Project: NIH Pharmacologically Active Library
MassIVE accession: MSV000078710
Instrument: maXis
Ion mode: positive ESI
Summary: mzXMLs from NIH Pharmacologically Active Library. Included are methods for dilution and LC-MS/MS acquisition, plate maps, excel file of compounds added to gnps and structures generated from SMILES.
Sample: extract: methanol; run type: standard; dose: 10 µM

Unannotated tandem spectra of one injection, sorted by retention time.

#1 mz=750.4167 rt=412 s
# m/z | norm. int.
101.061 | 161
228.245 | 132
307.111 | 137
333.070 | 168
487.189 | 161
489.187 | 197
648.432 | 166
654.306 | 168
685.436 | 526
693.346 | 281
694.337 | 142
695.352 | 318
696.366 | 218
709.373 | 1000
710.391 | 502
711.378 | 737
712.375 | 271
734.358 | 145

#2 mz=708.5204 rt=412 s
# m/z | norm. int.
253.196 | 194
327.081 | 253
345.813 | 273
383.141 | 360
384.140 | 202
430.267 | 221
439.208 | 755
440.206 | 304
495.266 | 1000
496.267 | 281
551.323 | 360
552.307 | 198
552.348 | 241
607.393 | 569
608.368 | 403
663.445 | 407
664.456 | 253
682.458 | 221

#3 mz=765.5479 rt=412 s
# m/z | norm. int.
108.078 | 460
117.089 | 430
141.052 | 500
147.101 | 430
175.078 | 480
259.124 | 540
269.142 | 440
407.239 | 480
432.197 | 610
435.260 | 490
438.276 | 540
490.248 | 420
500.962 | 590
567.324 | 480
629.726 | 430
685.438 | 1000
686.515 | 440
708.020 | 450

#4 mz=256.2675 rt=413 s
# m/z | norm. int.
102.091 | 152
107.087 | 139
116.106 | 172
130.125 | 169
131.073 | 219
133.068 | 136
136.111 | 182
166.070 | 166
169.078 | 185
172.108 | 215
183.090 | 146
186.094 | 139
186.186 | 457
214.220 | 162
227.146 | 139
247.935 | 139
254.192 | 166
256.264 | 1000

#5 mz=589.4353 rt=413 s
# m/z | norm. int.
137.954 | 1000
153.099 | 750
204.092 | 643
223.096 | 643
236.133 | 768
288.197 | 750
293.161 | 661
304.824 | 714
334.224 | 768
339.718 | 714
340.221 | 786
340.713 | 893
359.182 | 947
400.840 | 678
443.235 | 786
472.269 | 893
473.372 | 678
534.333 | 714

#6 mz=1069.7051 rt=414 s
# m/z | norm. int.
152.125 | 57
213.106 | 64
247.127 | 58
262.945 | 54
297.129 | 72
404.314 | 68
405.334 | 61
407.239 | 1000
407.348 | 93
408.240 | 270
408.316 | 58
409.253 | 485
410.259 | 259
411.264 | 81
685.429 | 305
686.441 | 149
687.448 | 65
725.384 | 56

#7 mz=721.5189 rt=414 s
# m/z | norm. int.
141.021 | 41
360.318 | 33
383.149 | 51
390.323 | 34
439.207 | 37
439.389 | 36
440.188 | 46
495.268 | 100
495.400 | 39
496.269 | 46
550.171 | 33
551.326 | 35
607.402 | 53
608.404 | 43
663.435 | 43
685.429 | 1000
686.439 | 51
703.445 | 60

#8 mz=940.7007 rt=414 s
# m/z | norm. int.
162.093 | 59
217.117 | 61
240.980 | 77
273.169 | 65
275.157 | 121
277.167 | 59
278.209 | 63
279.129 | 61
353.195 | 76
380.779 | 63
482.763 | 59
637.812 | 59
641.951 | 62
680.915 | 59
685.434 | 1000
686.437 | 887
687.443 | 168
690.063 | 68

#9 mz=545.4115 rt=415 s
# m/z | norm. int.
108.053 | 77
123.118 | 101
147.115 | 83
183.020 | 81
237.106 | 81
242.925 | 77
261.150 | 79
273.785 | 105
279.113 | 81
294.170 | 103
312.995 | 85
367.136 | 77
385.224 | 85
440.967 | 87
492.763 | 97
500.347 | 95
543.391 | 77
545.406 | 1000

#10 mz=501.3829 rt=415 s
# m/z | norm. int.
107.089 | 67
121.068 | 52
165.084 | 49
193.049 | 54
193.079 | 55
195.059 | 50
196.066 | 59
211.115 | 53
219.098 | 67
241.064 | 50
251.000 | 59
270.099 | 64
286.786 | 54
306.159 | 49
308.819 | 55
392.193 | 63
484.229 | 50
501.376 | 1000

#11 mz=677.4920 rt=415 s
# m/z | norm. int.
131.071 | 119
185.091 | 119
307.111 | 163
370.181 | 151
383.139 | 454
384.144 | 209
439.201 | 1000
440.208 | 209
495.267 | 826
496.271 | 356
551.325 | 964
552.327 | 249
553.318 | 132
602.394 | 115
607.388 | 389
630.320 | 117
663.455 | 460
664.441 | 167

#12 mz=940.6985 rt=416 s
# m/z | norm. int.
111.057 | 323
121.027 | 247
129.995 | 215
142.123 | 215
221.861 | 215
276.204 | 220
278.119 | 220
278.154 | 387
278.177 | 242
335.108 | 215
360.897 | 237
423.130 | 258
427.271 | 280
525.306 | 220
664.326 | 285
685.438 | 1000
686.439 | 500
687.436 | 280
